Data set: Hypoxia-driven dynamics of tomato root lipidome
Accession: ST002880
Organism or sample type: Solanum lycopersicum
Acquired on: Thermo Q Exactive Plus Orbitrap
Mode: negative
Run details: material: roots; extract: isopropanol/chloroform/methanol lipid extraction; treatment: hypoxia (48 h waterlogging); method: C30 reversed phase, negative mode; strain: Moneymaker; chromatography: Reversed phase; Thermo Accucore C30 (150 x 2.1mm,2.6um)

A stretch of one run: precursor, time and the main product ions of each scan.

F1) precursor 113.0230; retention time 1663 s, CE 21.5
59.049 2
68.994 100

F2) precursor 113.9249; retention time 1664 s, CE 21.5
57.033 3
59.049 4
68.994 100
69.998 97
97.930 3
113.925 39

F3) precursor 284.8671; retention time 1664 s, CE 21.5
112.984 25
156.142 3
158.890 8
211.062 3
223.027 3
252.877 100
252.903 5
284.867 4

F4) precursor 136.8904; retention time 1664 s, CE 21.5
52.996 2
64.885 3
71.103 12
93.033 8
93.044 5
136.891 100

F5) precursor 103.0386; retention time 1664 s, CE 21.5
57.033 100
59.049 33
61.987 24
96.951 9
103.039 27

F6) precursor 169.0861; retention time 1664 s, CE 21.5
71.049 6
125.059 9
125.096 100
143.941 6
169.086 39

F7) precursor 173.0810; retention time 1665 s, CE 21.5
57.034 7
59.012 11
61.987 7
72.914 6
78.953 11
95.997 6
111.080 54
112.984 18
129.090 7
129.878 20
173.081 100

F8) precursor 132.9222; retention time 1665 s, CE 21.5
100.932 5
115.919 100
116.919 5
132.922 20

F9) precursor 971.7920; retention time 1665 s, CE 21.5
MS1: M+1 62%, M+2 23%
70.526 100
74.613 13
83.654 12
108.270 12
144.521 12
177.664 13
217.830 15

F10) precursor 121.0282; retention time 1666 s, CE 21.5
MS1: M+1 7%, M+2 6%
58.054 3
70.422 26
70.445 4
94.495 3
121.028 100

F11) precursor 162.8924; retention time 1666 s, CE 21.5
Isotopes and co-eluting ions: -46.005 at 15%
118.991 11
119.049 4
162.893 100

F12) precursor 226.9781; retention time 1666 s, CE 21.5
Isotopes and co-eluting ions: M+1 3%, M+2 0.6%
68.994 8
112.984 100
158.975 1

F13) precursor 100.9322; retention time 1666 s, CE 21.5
99.924 32
100.925 43
100.932 100
100.944 27

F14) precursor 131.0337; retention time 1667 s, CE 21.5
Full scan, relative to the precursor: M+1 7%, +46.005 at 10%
84.955 29
85.064 61
87.044 100
99.924 86
113.925 82
131.034 69

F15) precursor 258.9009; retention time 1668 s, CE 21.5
53.009 3
99.924 4
164.887 15
200.858 100
215.973 3

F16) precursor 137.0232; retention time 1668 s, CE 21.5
89.985 26
93.033 70
93.044 70
108.020 19
137.023 100

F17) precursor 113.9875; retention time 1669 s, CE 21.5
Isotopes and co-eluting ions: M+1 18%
56.910 2
59.049 4
68.994 100
69.998 90
97.930 5
113.988 16

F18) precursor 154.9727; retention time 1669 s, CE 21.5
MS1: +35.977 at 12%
57.021 2
58.990 11
60.986 27
68.994 20
98.033 2
109.921 2
111.044 3
112.984 100
113.137 2
154.973 4

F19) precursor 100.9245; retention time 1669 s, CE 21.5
71.010 4
71.013 18
100.925 100

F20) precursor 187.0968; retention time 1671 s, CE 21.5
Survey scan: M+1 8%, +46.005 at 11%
63.924 3
84.966 3
103.909 3
115.919 4
125.096 45
142.897 13
143.897 18
158.892 22
159.893 23
169.086 4
187.097 100

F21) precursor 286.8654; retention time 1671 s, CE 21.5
65.949 4
112.984 19
160.887 12
234.276 4
254.875 100

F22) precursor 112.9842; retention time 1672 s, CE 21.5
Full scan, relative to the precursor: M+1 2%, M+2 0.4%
59.049 2
68.994 100
112.984 10

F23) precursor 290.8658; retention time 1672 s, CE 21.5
112.984 5
162.796 2
164.888 9
258.848 4
258.876 100
290.866 3

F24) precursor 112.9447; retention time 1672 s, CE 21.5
57.033 1
59.049 2
68.994 100

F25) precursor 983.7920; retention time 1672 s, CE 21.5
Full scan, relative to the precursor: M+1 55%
76.946 80
157.818 83
359.334 77
458.845 100
468.285 86
483.436 85
498.357 88
788.724 94

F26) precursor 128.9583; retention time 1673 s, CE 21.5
61.987 15
65.210 13
70.563 100
76.706 11
82.322 13
85.028 35
90.221 16

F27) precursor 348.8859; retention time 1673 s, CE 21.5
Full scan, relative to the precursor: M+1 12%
52.153 5
58.863 5
71.159 22
71.163 13
74.752 6
76.495 6
86.614 6
118.923 7
155.477 6
212.263 6
212.910 100

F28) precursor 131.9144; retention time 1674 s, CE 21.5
62.077 3
99.924 12
100.932 5
115.919 100

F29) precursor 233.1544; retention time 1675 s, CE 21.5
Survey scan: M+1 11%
83.049 2
112.984 4
138.999 11
188.942 3
194.775 2
200.939 3
201.941 4
233.154 100

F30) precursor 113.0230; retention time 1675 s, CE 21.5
59.049 2
68.994 100

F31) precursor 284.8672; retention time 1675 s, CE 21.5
112.984 26
158.890 7
252.856 2
252.877 100
252.903 6

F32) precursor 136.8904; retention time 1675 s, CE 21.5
93.033 12
93.044 6
130.131 2
136.891 100

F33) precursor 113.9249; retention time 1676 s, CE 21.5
59.049 6
68.994 100
69.998 89
71.102 10
89.108 2
97.930 5
113.925 36

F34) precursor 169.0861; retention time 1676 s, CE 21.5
97.064 7
125.096 100
169.086 37

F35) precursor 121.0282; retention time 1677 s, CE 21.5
61.032 3
61.987 3
121.028 100

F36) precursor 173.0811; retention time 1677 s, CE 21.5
59.012 9
76.027 5
88.911 6
109.042 5
111.080 54
112.984 8
129.878 26
173.081 100

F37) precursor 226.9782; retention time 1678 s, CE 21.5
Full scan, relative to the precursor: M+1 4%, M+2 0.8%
68.994 7
112.984 100

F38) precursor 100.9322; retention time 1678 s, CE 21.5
80.094 2
100.932 100

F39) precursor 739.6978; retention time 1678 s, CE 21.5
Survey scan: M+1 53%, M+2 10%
72.092 2
89.955 1
90.870 2
155.067 1
401.816 2
695.710 5
739.698 100

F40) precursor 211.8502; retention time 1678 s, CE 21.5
58.928 3
89.063 3
118.923 29
143.145 3
176.882 3
179.859 100
180.858 30
211.848 18

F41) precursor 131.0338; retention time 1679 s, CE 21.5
85.065 23
87.044 69
99.924 19
113.925 100
131.034 15

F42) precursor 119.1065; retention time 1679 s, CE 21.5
61.986 43
81.985 39
83.074 36
100.924 100
101.922 79

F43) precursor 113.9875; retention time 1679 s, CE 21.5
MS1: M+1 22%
57.033 4
59.049 4
68.994 100
69.969 5
69.973 17
69.998 90
74.107 2
97.930 5
110.930 2
113.988 20

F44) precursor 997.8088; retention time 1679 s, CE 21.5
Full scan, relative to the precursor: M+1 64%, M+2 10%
160.078 69
163.015 75
200.057 95
917.237 100

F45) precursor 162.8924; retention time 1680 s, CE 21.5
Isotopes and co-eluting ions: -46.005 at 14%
55.078 2
101.923 6
118.992 4
119.049 3
121.141 2
135.030 2
162.893 100

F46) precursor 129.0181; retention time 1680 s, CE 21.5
61.987 47
62.923 40
85.028 100
129.018 82

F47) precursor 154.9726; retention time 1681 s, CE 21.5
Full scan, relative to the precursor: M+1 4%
58.990 13
60.986 26
68.994 16
70.980 5
101.037 2
111.044 1
111.080 2
112.984 100
154.973 3

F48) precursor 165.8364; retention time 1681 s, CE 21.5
57.959 5
77.067 5
165.836 100

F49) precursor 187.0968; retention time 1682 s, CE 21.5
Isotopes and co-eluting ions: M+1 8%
55.892 3
70.075 30
115.919 8
116.927 3
125.096 41
142.897 12
143.898 16
144.994 3
158.892 26
159.893 28
187.097 100

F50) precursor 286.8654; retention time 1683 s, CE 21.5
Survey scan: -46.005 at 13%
100.070 4
101.109 4
112.984 13
132.923 4
160.888 8
254.850 8
254.875 100
254.902 6
286.865 4

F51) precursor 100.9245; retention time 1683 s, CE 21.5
99.924 33
100.925 50
100.932 100
100.945 33

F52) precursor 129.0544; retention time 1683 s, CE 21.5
71.151 32
71.158 100
71.162 76
85.028 43

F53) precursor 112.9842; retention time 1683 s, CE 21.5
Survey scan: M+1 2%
59.049 1
68.994 100
112.984 11

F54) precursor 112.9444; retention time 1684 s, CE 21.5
59.049 2
68.994 100

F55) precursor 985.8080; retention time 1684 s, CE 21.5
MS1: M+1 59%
97.082 100
138.154 88
500.849 97
557.211 95
722.273 86
840.456 97

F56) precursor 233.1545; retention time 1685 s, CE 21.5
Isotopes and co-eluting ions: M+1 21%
57.074 1
83.049 2
112.984 4
138.999 13
188.942 5
200.939 3
201.940 3
233.154 100

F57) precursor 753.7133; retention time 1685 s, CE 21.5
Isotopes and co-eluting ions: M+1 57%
275.226 1
294.765 1
526.249 1
650.152 1
709.725 4
753.713 100

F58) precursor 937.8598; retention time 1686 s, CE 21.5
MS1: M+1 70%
69.951 5
69.955 4
70.023 1
652.479 1
893.872 2
937.860 100

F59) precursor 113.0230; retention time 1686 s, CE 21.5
59.049 2
68.994 100

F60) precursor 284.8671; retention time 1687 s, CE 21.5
99.067 2
112.984 23
158.889 9
252.856 2
252.877 100
252.903 5
284.867 3
